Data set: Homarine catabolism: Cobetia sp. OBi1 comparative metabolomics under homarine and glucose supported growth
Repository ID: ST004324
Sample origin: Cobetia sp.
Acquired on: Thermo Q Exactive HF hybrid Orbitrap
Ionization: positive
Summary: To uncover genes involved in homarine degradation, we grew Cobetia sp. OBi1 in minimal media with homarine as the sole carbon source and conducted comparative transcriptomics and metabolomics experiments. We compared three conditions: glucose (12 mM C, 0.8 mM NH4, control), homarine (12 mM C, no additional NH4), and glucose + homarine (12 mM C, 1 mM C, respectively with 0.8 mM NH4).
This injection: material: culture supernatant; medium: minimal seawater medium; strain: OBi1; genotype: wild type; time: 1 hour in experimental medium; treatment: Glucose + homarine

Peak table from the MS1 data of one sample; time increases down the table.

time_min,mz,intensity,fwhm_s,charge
5.05,162.103,2.6e4,12,-
5.05,279.020,2.3e4,5,-
5.07,114.055,4.5e4,19,-
5.07,152.082,4.1e4,148,-
5.07,124.076,3.5e4,14,-
5.07,72.045,3.4e4,5,-
5.07,155.082,3.3e4,15,-
5.08,126.067,6.5e4,49,-
5.08,117.066,4.4e4,5,-
5.08,384.199,3.7e4,9,-
5.10,62.061,1.5e5,76,-
5.10,114.067,1.1e5,20,-
5.10,93.058,5.5e4,4,-
5.10,100.040,4.3e4,30,-
5.10,171.077,2.6e4,9,-
5.11,128.131,1.6e5,21,-
5.11,440.136,8.0e4,14,-
5.13,255.101,8.0e4,19,-
5.13,392.288,6.4e4,13,-
5.13,227.406,6.0e4,5,-
5.13,285.201,4.8e4,15,-
5.14,383.196,2.1e5,20,-
5.14,499.188,1.5e5,41,-
5.16,89.108,1.3e5,32,-
5.16,132.066,1.0e5,11,-
5.16,73.077,1.0e5,5,-
5.16,64.017,6.6e4,27,-
5.19,105.045,1.2e5,11,-
5.19,148.133,1.2e5,13,-
5.23,240.104,1.3e5,6,-
5.28,86.061,1.8e5,11,-
5.28,225.033,1.6e5,19,-
5.34,140.068,1.9e5,10,-
5.34,140.056,1.7e5,11,-
5.34,106.087,1.2e5,7,-
5.35,137.970,1.7e5,10,-
5.38,276.099,1.9e5,5,-
5.41,95.025,1.8e5,31,-
5.46,80.050,2.0e5,13,-
5.62,114.092,2.0e5,12,-
